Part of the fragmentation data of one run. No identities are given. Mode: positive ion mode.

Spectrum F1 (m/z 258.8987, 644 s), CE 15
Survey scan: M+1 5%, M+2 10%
[148.086(100)|160.087(72)|184.086(39)|115.889(31)|204.101(29)|208.810(29)|243.148(25)|156.081(24)|163.087(24)|219.018(24)|200.930(22)|129.143(21)|107.075(20)|203.119(20)|255.201(20)|132.092(18)|215.153(18)|163.100(17)|255.056(17)|219.089(16)]

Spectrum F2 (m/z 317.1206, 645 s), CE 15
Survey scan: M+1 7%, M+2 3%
[317.123(100)|299.768(24)|202.766(23)|260.172(22)|260.137(20)|184.980(18)|235.129(16)|261.132(12)|299.914(12)|192.047(10)|229.144(10)|204.090(10)]

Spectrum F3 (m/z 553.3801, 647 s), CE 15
[553.379(100)|311.095(11)|191.040(11)|350.944(11)|320.984(11)|216.834(10)|519.390(9)|469.545(9)|137.096(9)|213.007(9)|470.773(9)|109.937(8)|268.845(8)|114.894(7)|454.483(7)|506.965(6)|171.102(6)|215.012(5)|284.816(5)|286.947(5)|351.191(5)|505.123(5)]

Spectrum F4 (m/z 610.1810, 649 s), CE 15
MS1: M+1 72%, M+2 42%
[355.069(100)|266.997(75)|221.085(59)|281.051(35)|267.998(27)|147.066(25)|356.070(22)|400.986(16)|222.087(14)|326.963(10)|357.070(9)|402.980(9)|282.051(9)|363.924(8)|205.053(7)|328.965(7)|392.325(7)|357.059(7)|222.080(6)|220.757(6)|148.067(6)|401.984(6)]

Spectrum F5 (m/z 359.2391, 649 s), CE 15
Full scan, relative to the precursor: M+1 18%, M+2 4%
[359.241(100)|224.031(10)|323.240(8)|258.197(8)|158.960(7)|225.102(7)|116.080(7)|228.751(6)|243.895(5)|262.093(5)|121.078(4)|180.170(4)|276.147(4)|325.916(4)|170.082(3)|239.108(3)|286.979(3)|255.929(3)|263.022(3)|345.167(3)]

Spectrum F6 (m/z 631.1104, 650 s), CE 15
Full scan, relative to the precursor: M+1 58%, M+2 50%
[631.109(100)|224.023(8)|122.926(7)|260.920(6)|470.408(6)|226.952(6)|525.967(5)|114.092(5)|488.372(5)|498.156(5)|597.597(5)|158.966(4)|123.047(4)|106.949(4)|232.898(4)|274.873(4)|342.874(4)|218.072(4)|264.705(4)|577.763(4)|548.468(4)|174.934(3)]

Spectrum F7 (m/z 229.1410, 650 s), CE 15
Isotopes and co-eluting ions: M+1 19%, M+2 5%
[118.064(100)|107.061(74)|131.058(70)|163.093(60)|173.072(56)|176.070(52)|214.122(48)|134.108(44)|156.057(40)|145.076(38)|190.122(38)|201.049(34)|120.142(33)|229.141(33)|197.117(32)|131.069(30)|148.085(30)|212.113(30)]

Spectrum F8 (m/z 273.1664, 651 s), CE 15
[273.164(100)|209.841(86)|231.138(75)|196.246(57)|180.082(52)|246.090(52)|173.080(52)|128.145(34)]

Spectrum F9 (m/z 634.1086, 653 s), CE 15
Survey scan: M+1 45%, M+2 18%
[634.114(100)|505.559(73)|610.625(61)|512.067(48)|299.985(44)|139.915(43)|531.511(40)|226.956(36)|614.823(33)|363.805(32)|301.718(31)|162.900(31)|273.937(27)|355.026(27)|484.283(27)|158.966(26)|294.935(24)|200.862(23)|141.836(21)|481.409(21)|545.396(21)|591.646(21)]

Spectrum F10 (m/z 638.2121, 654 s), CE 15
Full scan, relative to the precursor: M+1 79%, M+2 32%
[108.898(100)|602.396(90)|622.085(84)|527.398(70)|338.829(66)|412.662(62)|478.893(62)|391.050(58)|452.242(52)|567.981(52)|457.072(50)|242.922(48)|449.323(48)|106.951(46)|177.985(46)|548.698(46)|308.829(42)|367.152(42)|374.754(40)|426.260(38)|553.213(38)|331.149(36)]

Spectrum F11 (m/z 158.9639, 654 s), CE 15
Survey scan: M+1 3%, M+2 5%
[157.087(100)|145.081(82)|122.094(73)|146.082(71)|143.077(62)|136.119(49)|132.078(41)|136.088(41)|157.092(23)]

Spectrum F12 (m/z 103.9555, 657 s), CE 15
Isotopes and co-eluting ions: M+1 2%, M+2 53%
[100.279(100)|101.505(71)]

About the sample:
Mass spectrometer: Waters SYNAPT G2-S
